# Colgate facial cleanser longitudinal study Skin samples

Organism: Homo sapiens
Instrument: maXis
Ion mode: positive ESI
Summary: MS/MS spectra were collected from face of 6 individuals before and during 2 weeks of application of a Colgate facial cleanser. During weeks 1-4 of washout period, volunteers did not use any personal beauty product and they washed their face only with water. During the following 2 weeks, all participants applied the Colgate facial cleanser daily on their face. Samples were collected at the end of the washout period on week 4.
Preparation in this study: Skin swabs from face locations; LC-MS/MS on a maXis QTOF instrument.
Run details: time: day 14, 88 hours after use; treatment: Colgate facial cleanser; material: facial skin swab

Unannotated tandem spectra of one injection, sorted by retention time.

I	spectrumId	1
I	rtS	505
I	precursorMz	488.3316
Product m/z   INTENSITY
   101.1127         118
   111.0401         126
   133.0857         109
   177.1159         154
   199.1335         143
   199.1628          98
   233.1169        1000
   235.1134         111
   239.1910         145
   262.1084          96
   279.0576         103
   321.1489          77
   346.3176         128
   377.2155         118
   405.4202         102
   447.0088         120
   485.3080         130
   486.4272          79

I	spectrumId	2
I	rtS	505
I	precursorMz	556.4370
Product m/z   INTENSITY
    81.0720          75
   166.1006          71
   235.0653          67
   236.2440          86
   241.0719          68
   250.2502         161
   266.2453         198
   270.2432          68
   290.2094          65
   309.2253          68
   314.8911          66
   315.2761          75
   326.2453          72
   334.2730         124
   538.4937         183
   539.4844         264
   553.3851         137
   556.4342        1000

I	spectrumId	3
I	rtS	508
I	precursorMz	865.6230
Product m/z   INTENSITY
    91.0562          12
   133.0866          17
   216.1716          14
   240.0620          14
   273.2137          12
   284.1103          13
   291.1240          16
   351.1363          13
   373.2165          14
   393.2938          22
   413.2573          15
   473.3225          25
   495.3071          35
   777.5622          12
   862.5811          15
   863.4815          14
   863.6191          37
   865.6224        1000

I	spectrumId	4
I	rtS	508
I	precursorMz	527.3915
Product m/z   INTENSITY
   154.0653          12
   169.0472          15
   211.1362          13
   241.1058          16
   257.0972          12
   383.2814          12
   385.2936         279
   386.2946          85
   427.3029         735
   428.3063         152
   429.3083          36
   469.3891          15
   495.3709          59
   508.4771          13
   509.3883          57
   510.3956          13
   525.3771          71
   527.3924        1000

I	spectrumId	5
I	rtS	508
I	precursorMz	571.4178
Product m/z   INTENSITY
    81.0303          83
   117.0893          77
   133.1016          74
   171.1427          72
   254.1794         122
   267.1277          70
   289.2737          81
   292.2127          70
   413.2703         122
   425.2849         128
   443.2964          98
   472.3488          70
   552.4831         121
   553.5084          86
   568.4125          77
   569.3801          77
   569.4382         110
   571.4149        1000

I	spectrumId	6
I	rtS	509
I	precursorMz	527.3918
Product m/z   INTENSITY
   169.0553           9
   184.0688          12
   198.0871          18
   241.1020          12
   257.0985          19
   367.2782          17
   385.2923         293
   386.2970          90
   427.3034         750
   428.3057         187
   429.3109          48
   495.3699          31
   496.4054           9
   508.4604          15
   509.3805          31
   510.3914          17
   525.3748          14
   527.3914        1000

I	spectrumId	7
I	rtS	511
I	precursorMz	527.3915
Product m/z   INTENSITY
   122.0779          49
   133.0895          59
   180.0746          49
   189.1635          47
   216.0556          44
   233.1678          41
   235.1349          64
   236.2324          67
   237.2258          44
   385.2892         312
   386.2946          59
   427.3008         583
   428.3009         124
   451.3285          48
   506.3291          52
   525.3713          67
   525.4119          71
   527.3909        1000

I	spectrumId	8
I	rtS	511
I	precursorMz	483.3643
Product m/z   INTENSITY
   153.0507          14
   161.0862          15
   169.0458          24
   170.0504          18
   184.0748          26
   197.0821          22
   213.0745          15
   214.0719          15
   341.2673         335
   342.2651          35
   352.2229          15
   383.2776         644
   384.2804         130
   385.2809          19
   451.3447          62
   465.3481          72
   481.3522          46
   483.3651        1000

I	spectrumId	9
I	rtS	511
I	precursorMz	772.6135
Product m/z   INTENSITY
    88.0488         219
   101.0954         209
   113.0581         225
   117.0931         348
   133.0883         338
   141.1674         219
   171.1425         480
   177.1164         454
   184.0737         500
   191.1292         334
   233.1739         265
   257.2579         222
   265.1496         248
   361.2046         242
   385.1265         209
   769.5363         377
   770.5920         914
   772.6096        1000

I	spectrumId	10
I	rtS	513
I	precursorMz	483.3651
Product m/z   INTENSITY
   183.0657          34
   183.1006          35
   183.1421          37
   198.0862          47
   216.0633          46
   236.2357          39
   325.3170          32
   341.2680         340
   383.2094          43
   383.2734         925
   384.2813         245
   385.2827          32
   407.3449          39
   451.3318          88
   453.3523          43
   465.3550          61
   466.3606          79
   483.3654        1000

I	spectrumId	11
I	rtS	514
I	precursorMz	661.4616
Product m/z   INTENSITY
   118.0956          84
   152.0660         104
   161.1356         118
   207.1366          96
   269.1992         118
   281.2545          85
   291.2175          85
   319.1862          90
   325.2154          98
   327.2857          84
   602.4650         144
   625.2710          87
   658.4495         208
   658.5018          85
   659.4260         158
   659.4491         130
   659.5129         565
   661.4637        1000

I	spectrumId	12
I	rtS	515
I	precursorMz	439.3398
Product m/z   INTENSITY
    98.9846          26
   110.0335          35
   125.0288          35
   165.0924          28
   169.0540          51
   178.1215          23
   235.1259          24
   277.0819          24
   297.2415         115
   298.2453          44
   299.2358          38
   339.2516         373
   340.2601          26
   381.3389          33
   420.3372          24
   421.3336         113
   437.3243          25
   439.3403        1000

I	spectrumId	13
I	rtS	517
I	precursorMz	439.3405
Product m/z   INTENSITY
   101.0624         188
   143.0850         150
   154.1061         231
   173.1299         173
   179.0616         159
   192.1843         254
   198.1783         191
   200.1609         156
   239.0891         173
   294.2846         153
   297.2396         142
   322.2557         199
   339.2489         645
   340.2468         165
   367.1799         191
   375.3329         165
   437.2113         306
   439.3387        1000

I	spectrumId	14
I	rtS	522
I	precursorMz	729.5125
Product m/z   INTENSITY
    89.0617          31
   111.0430          29
   115.0760          69
   117.0914         110
   145.0831          28
   177.1078          32
   203.0734          29
   219.1603          28
   253.1590          41
   255.1552          34
   261.1799          28
   292.2236          33
   401.2273          36
   447.2610          28
   471.3158          29
   621.4336          41
   714.5496          28
   729.5126        1000

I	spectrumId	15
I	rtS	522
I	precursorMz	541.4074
Product m/z   INTENSITY
   153.0511          34
   183.1057          30
   237.2153          29
   282.2759          34
   285.3000          38
   324.2487          30
   353.2609          30
   354.2751          28
   379.3338          36
   399.3073         287
   400.3064          59
   441.3160         851
   442.3225         245
   443.3298          99
   509.3896          63
   523.3987          63
   539.4292          86
   541.4077        1000

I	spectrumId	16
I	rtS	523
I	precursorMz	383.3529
Product m/z   INTENSITY
    97.0610         137
   113.1322         114
   121.0618         152
   166.0974          63
   177.1269         185
   183.1347          38
   197.1920         102
   207.2038         132
   217.1955         162
   235.2088         102
   255.1156          89
   271.2246        1000
   272.2292         416
   360.3232          91
   363.3595         173
   367.3419         236
   381.1954         150
   381.3301          74

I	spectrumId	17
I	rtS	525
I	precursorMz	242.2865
Product m/z   INTENSITY
   208.8868         130
   226.1809         103
   242.2875        1000

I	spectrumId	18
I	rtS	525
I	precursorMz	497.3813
Product m/z   INTENSITY
    98.9840          79
   139.1092          37
   244.2610          39
   255.1238          36
   270.1528          42
   281.1416          53
   309.2375          41
   337.2816          58
   355.2829         403
   356.2852         133
   397.2953        1000
   398.2929         192
   399.2957          42
   479.3700         130
   480.3741          51
   495.3626          42
   495.4103          52
   497.3799         697

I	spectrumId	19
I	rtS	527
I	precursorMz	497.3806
Product m/z   INTENSITY
   116.9961         125
   175.1109          47
   197.1983          49
   242.2229          52
   267.1735          62
   311.2219          47
   313.2561          47
   355.2819         665
   356.2797          82
   397.2914         885
   398.2982         223
   435.3548          59
   450.8666          47
   465.3410          72
   479.3855         117
   480.3770          51
   495.3935          47
   497.3817        1000

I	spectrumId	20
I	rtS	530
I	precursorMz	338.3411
Product m/z   INTENSITY
    97.1029          95
   141.1678         142
   168.9772          85
   184.1745          29
   224.1002         107
   230.2012         128
   258.0426          93
   293.2873          85
   303.3044         132
   321.0635          66
   321.2707          25
   338.3449        1000

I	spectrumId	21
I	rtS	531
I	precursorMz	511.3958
Product m/z   INTENSITY
   101.0576          39
   142.9413          96
   145.0994          27
   161.0950          31
   165.1622          36
   175.1171          43
   181.0875          41
   193.1255          36
   211.1335         156
   218.1592          33
   249.1465          32
   300.2736          28
   301.2910          29
   308.2877          34
   339.1982          33
   369.2323          42
   472.0823          34
   511.3971        1000

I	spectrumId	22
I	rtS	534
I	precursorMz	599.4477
Product m/z   INTENSITY
   115.1125          87
   117.0891         105
   173.1533         187
   175.1332          48
   214.1518          36
   228.0938          31
   231.1967          66
   291.2154          32
   347.2798          39
   457.3502         336
   458.3532          94
   459.3469          41
   499.3581         833
   500.3664         195
   501.3685          34
   567.4265         133
   581.4539          48
   599.4496        1000

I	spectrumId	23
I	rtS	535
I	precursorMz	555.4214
Product m/z   INTENSITY
    85.1019          55
   117.0898          65
   124.0917          57
   260.0959          50
   264.2700          75
   284.2540          57
   300.2631          51
   413.3227         258
   414.3267         110
   455.3336        1000
   456.3388         281
   457.3434         107
   512.2937          48
   537.4204          57
   538.4101          83
   552.4531          68
   553.4991          65
   555.4208         843

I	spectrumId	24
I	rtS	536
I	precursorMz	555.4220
Product m/z   INTENSITY
   117.0899          44
   161.1074          35
   185.0722          36
   205.1112          35
   233.1846          40
   241.1041          37
   265.1730          38
   268.2606          57
   285.2391          46
   407.2960          36
   413.3234         170
   455.3346         772
   456.3360         151
   457.3449          41
   537.4313          42
   552.4930          43
   553.3099          45
   555.4243        1000

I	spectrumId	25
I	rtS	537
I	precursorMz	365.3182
Product m/z   INTENSITY
    81.0704         156
    93.0673          43
    98.9834          65
   155.0834          51
   171.1104          60
   175.1384          59
   183.1178          63
   211.1414          43
   225.1605          53
   226.1603          42
   254.0516          67
   267.1160          46
   271.2374          46
   281.1770          60
   297.2663          51
   355.2892          43
   363.1784          64
   365.3202        1000

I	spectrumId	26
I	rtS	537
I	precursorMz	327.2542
Product m/z   INTENSITY
    98.9859         717
   101.0653        1000
   127.1141         743
   128.1116         782
   154.1658         384
   191.1142         807
   197.0747         846
   200.9439         910
   252.9956         243
   272.1773         679
   279.2037         679

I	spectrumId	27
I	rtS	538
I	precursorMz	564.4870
Product m/z   INTENSITY
    85.0656          57
   113.1360          65
   118.0919          57
   141.1660          65
   171.1369        1000
   172.1394          86
   175.1330          75
   203.1431          59
   251.2071          62
   255.2635          63
   285.2075          63
   311.2217          59
   313.3060         157
   392.2763          58
   548.4851          65
   561.4030          71
   561.4581          60
   562.4111          58

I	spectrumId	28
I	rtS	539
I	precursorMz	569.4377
Product m/z   INTENSITY
    81.0283          17
    89.0579          26
    94.0420          14
   117.0923          49
   164.9225          13
   171.1371          31
   173.1425          12
   199.1272          12
   233.1681          15
   264.2667          21
   291.2219          13
   293.2140          10
   296.2314          10
   298.2384          12
   303.1729          10
   325.2783          12
   409.3434          14
   569.4371        1000

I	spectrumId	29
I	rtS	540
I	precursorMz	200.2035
Product m/z   INTENSITY
   102.0939         234
   157.9895          91
   176.9815          31
   181.1617         148
   183.1038         139
   185.8898          31
   200.2027        1000

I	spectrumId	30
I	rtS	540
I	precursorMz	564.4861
Product m/z   INTENSITY
    89.0553         224
   101.0960         508
   113.1344         268
   117.0948         489
   171.1370        1000
   175.1327         254
   199.2105         210
   233.1737         246
   255.2675         663
   299.2993         204
   307.1720         235
   313.3177         655
   315.1326         224
   331.1996         193
   371.3589         362
   401.4045         191
   562.4067         403
   564.4902         412

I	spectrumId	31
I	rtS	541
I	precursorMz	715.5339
Product m/z   INTENSITY
    87.0441          46
   115.0741          32
   117.0916          42
   118.0984          23
   133.0841          32
   141.1637          34
   175.1355          33
   197.0832          23
   257.2516          30
   283.1790          17
   379.1772          18
   397.2449          22
   429.2630          20
   455.2825          29
   581.4347          17
   712.5853          47
   713.4971          28
   715.5314        1000

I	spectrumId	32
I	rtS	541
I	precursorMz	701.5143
Product m/z   INTENSITY
   118.0988          97
   124.0884         122
   144.1108          91
   151.1512          96
   153.1317         104
   177.1093         121
   264.2413         108
   265.1689          96
   285.1323         103
   295.2652         146
   311.2095          92
   367.2718          87
   559.4193         335
   601.4271         938
   602.4332         377
   603.4355          92
   669.4850         153
   701.5153        1000

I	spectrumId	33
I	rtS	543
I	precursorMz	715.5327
Product m/z   INTENSITY
    85.1035          20
   115.0757          20
   116.0819          20
   117.0919          39
   118.0985          19
   142.1664          30
   157.1297          22
   171.1342          25
   177.1121          29
   178.1182          30
   199.2123          45
   233.1715          25
   261.1706          30
   306.2546          24
   351.2071          22
   513.3223          20
   713.4894          23
   715.5308        1000

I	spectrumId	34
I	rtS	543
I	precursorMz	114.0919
Product m/z   INTENSITY
    86.0617         164
   114.0925        1000

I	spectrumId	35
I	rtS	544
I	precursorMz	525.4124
Product m/z   INTENSITY
    85.0986          29
   117.0886          84
   124.0835          32
   145.0637          34
   205.0717          30
   225.2395          31
   236.2367         187
   252.2607          71
   264.2673          66
   265.1545          29
   268.2552          38
   276.2099          36
   283.2816          37
   327.3174          34
   508.4720          98
   509.4792          34
   510.4691          30
   525.4127        1000

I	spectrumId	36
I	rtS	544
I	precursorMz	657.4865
Product m/z   INTENSITY
   113.0987          92
   115.0769         102
   145.0847          73
   175.1349         131
   192.1758          73
   233.1762         147
   301.1264          71
   323.2255          70
   349.2634          76
   471.4146          72
   515.3957         315
   557.4011        1000
   558.4042         345
   559.3710          77
   559.4151         108
   625.4646         150
   655.5093         138
   657.4879         759

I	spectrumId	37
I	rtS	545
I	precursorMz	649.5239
Product m/z   INTENSITY
    87.0436          77
   117.0930          69
   161.1271          35
   171.1380        1000
   172.1454         108
   175.1350         102
   199.1667         116
   200.1772          33
   235.1322          36
   236.2116          29
   271.2682          29
   293.1381          35
   303.2195          47
   329.3140          29
   349.2608          35
   647.4216          48
   647.4741          33
   649.5276          62

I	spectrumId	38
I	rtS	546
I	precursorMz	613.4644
Product m/z   INTENSITY
    87.0465          79
   115.0743         100
   133.0855          95
   153.0504          56
   166.1237          69
   241.0997          60
   258.1021          62
   331.2085          69
   333.2106          62
   466.3565          56
   471.3656         393
   472.3724         122
   513.3720        1000
   514.3767         197
   515.3922          67
   517.3370          62
   581.4225          69
   613.4617         848

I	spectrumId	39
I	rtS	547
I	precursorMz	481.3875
Product m/z   INTENSITY
   124.0893          67
   132.1015          66
   133.0891          83
   157.1039          71
   173.0779          65
   177.1156          56
   203.1199          74
   226.2190          77
   228.2328          86
   233.1706          62
   270.2146          81
   283.1703          59
   363.2974          67
   367.8728          79
   401.9589          63
   465.3881          61
   479.3834          70
   481.3892        1000

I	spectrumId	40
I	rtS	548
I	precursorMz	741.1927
Product m/z   INTENSITY
   225.0428          58
   233.1768          63
   239.0927         109
   281.0504         240
   285.0106          97
   299.0616        1000
   300.0687         209
   301.0665          59
   355.0667         146
   356.0706          79
   359.0312         149
   360.0252          57
   415.0293         110
   429.0887         358
   430.0877         164
   503.1073         428
   504.1114         193
   505.1044         116

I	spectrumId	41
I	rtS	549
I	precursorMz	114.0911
Product m/z   INTENSITY
   113.0918          93
   114.0515          92
   114.0917        1000
   114.1278         113

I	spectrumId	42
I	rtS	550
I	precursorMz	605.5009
Product m/z   INTENSITY
   111.0703         102
   111.1135          79
   115.0829          79
   117.0956          84
   124.0877          85
   141.1662         107
   157.1224         106
   170.1092          81
   171.1393        1000
   172.1412         107
   199.2010         100
   211.9284          79
   271.2598          96
   329.3223          81
   363.3159          80
   465.3414          96
   588.5409          99
   603.4094         176

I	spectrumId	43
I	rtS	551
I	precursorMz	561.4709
Product m/z   INTENSITY
    89.0606          27
   111.0692          23
   117.0892          40
   171.1384         788
   172.1421         101
   185.1562          52
   199.1387          23
   199.1699        1000
   200.1756         134
   215.1713          41
   227.1955          56
   233.1759          59
   277.1821          23
   301.2698          48
   329.3012          22
   365.2534          36
   541.3994          22
   559.4000          42

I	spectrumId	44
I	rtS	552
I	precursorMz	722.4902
Product m/z   INTENSITY
   175.1334         118
   177.1108          86
   199.1708         207
   233.1764         124
   257.2451          84
   327.0802          90
   383.1387         196
   439.2059         280
   440.2090         107
   495.2675         427
   496.2732          94
   551.3361         397
   552.3231         105
   607.3857         108
   608.3951         154
   663.4518        1000
   664.4568         353
   665.4612          66

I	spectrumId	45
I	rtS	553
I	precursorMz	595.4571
Product m/z   INTENSITY
    85.1025         142
    87.0435         120
   109.1029         158
   147.1017         117
   213.0761         132
   213.1495         168
   234.1609         102
   285.2970         106
   298.1740         111
   299.0594         125
   321.2406         162
   322.1787         124
   355.1880         142
   385.2886         236
   411.3723         234
   427.3037        1000
   593.5918         117
   595.4507         714

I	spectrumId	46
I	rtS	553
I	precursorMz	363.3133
Product m/z   INTENSITY
   133.0873         428
   151.0966         711
   158.0896         123
   187.1547         380
   192.1031         160
   195.1247        1000
   196.1312         262
   198.1400         251
   211.1488         305
   235.1465         342
   251.0472         150
   253.1766         337
   253.1993         198
   257.2267         187
   257.2520         294
   283.1473         315
   361.2793         155
   363.3120         738

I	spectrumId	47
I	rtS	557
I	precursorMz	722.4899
Product m/z   INTENSITY
   117.0893         156
   133.0847          79
   171.1414         333
   175.1351         182
   233.1808          85
   257.2486          87
   327.0799         250
   383.1407         149
   439.2009         212
   440.2043         138
   495.2687         454
   496.2650         153
   551.3284         267
   552.3392         153
   607.3927         323
   608.3879          95
   663.4552        1000
   664.4520         511

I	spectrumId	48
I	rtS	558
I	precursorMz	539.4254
Product m/z   INTENSITY
    96.0914          82
   157.1058          84
   171.1506          80
   238.2532         409
   250.2513        1000
   251.2595         287
   264.2638         164
   268.2632         142
   271.1707          90
   271.2062          93
   282.2758         190
   283.2985          76
   504.4773          96
   505.4778         178
   522.4862         784
   523.4891         309
   524.4974          83
   539.4291         254

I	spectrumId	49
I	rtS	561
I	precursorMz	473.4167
Product m/z   INTENSITY
   157.1160         113
   171.1396        1000
   172.1427         196
   173.1459          74
   198.0075          60
   199.1718         539
   200.1716         217
   200.9991          95
   227.1940         113
   235.1240          54
   277.1998         131
   278.1996          71
   285.2791          60
   433.0941          45
   471.3411         348

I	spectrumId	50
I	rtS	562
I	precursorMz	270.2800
Product m/z   INTENSITY
   236.2097         113
   270.2776        1000

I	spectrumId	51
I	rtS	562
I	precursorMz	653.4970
Product m/z   INTENSITY
   161.0822         105
   171.1411         126
   177.1119         167
   209.1523         126
   217.9222         129
   233.1683         133
   281.2481         119
   289.1640         126
   380.0569         129
   443.3302         376
   444.3467         131
   485.3401         881
   486.3480         248
   621.4490         119
   633.4470         126
   650.5026         122
   651.5026         133
   653.4956        1000

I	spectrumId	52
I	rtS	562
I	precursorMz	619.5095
Product m/z   INTENSITY
    99.0430         105
   125.0980         116
   133.1031          92
   157.1057         133
   171.1406        1000
   185.1501         144
   193.1145         119
   199.1675         176
   207.2173         114
   227.9242         191
   229.1770         108
   233.1802         204
   252.9285          89
   257.2251          94
   318.1884         118
   361.2376          92
   413.9883         129
   617.5088         226

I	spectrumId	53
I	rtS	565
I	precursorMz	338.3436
Product m/z   INTENSITY
    83.0891         840
   112.1232        1000
   115.9623         724
   155.1090         710
   170.1520         768
   171.1103         797
   183.1371         826
   197.1894         522
   241.2421         609
   251.9165         652
   321.2656         753

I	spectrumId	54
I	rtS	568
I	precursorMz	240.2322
Product m/z   INTENSITY
   123.0377         236
   181.1236        1000
   221.1489         509

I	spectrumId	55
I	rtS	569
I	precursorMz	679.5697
Product m/z   INTENSITY
   115.1191         364
   117.0915        1000
   118.0949         207
   171.1403         193
   173.1565         549
   175.1280         313
   191.1322         163
   197.2270         213
   227.2006         953
   228.2100         179
   233.1789         234
   255.2274         171
   255.2667         726
   313.3131         224
   447.3907         161
   582.4419         156
   677.3892         232
   677.4659         254

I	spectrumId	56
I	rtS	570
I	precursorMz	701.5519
Product m/z   INTENSITY
   117.0917          65
   175.1331         100
   199.2076          35
   215.1782          24
   261.1696          26
   280.2747          30
   287.2695          24
   305.2437          27
   373.0966          24
   395.3634          42
   523.3780          32
   644.0872          23
   652.1358          33
   679.4690          24
   698.6282          29
   698.9609          61
   699.5384        1000
   701.5520         571

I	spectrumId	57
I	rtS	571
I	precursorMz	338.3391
Product m/z   INTENSITY
    83.0835         160
   163.1479         197
   171.1421         221
   181.0600          69
   199.1905         120
   227.2359         133
   228.1451          83
   255.2183          75
   263.1254         139
   285.8853          51
   338.3375        1000

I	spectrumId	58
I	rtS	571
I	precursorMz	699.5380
Product m/z   INTENSITY
   141.1618          23
   185.1561          22
   201.1791          20
   231.1677          21
   244.1884          31
   260.1199          26
   363.2625          31
   415.2431          17
   429.2806          20
   499.3477          19
   500.3616          17
   505.4109          17
   567.2969          22
   597.2123          17
   696.5714          28
   697.5563          61
   697.6200          32
   699.5364        1000

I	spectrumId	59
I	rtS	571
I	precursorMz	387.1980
Product m/z   INTENSITY
   101.0589         149
   135.0797         118
   266.1511         114
   285.2188          28
   327.0125          66
   344.0445          92
   385.2134          60
   385.2554         233
   385.2903         538
   387.2010        1000

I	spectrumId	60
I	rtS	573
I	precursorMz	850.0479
Product m/z   INTENSITY
   117.0904         106
   175.1333         115
   227.9245          61
   233.1761         123
   291.2129          57
   299.0638          60
   355.0678         113
   356.0695          59
   371.1010         175
   411.9407          50
   445.1194          65
   543.9500          55
   563.9659          59
   675.9769         125
   807.9988        1000
   808.9982         236
   847.6422          73
   850.0435         470
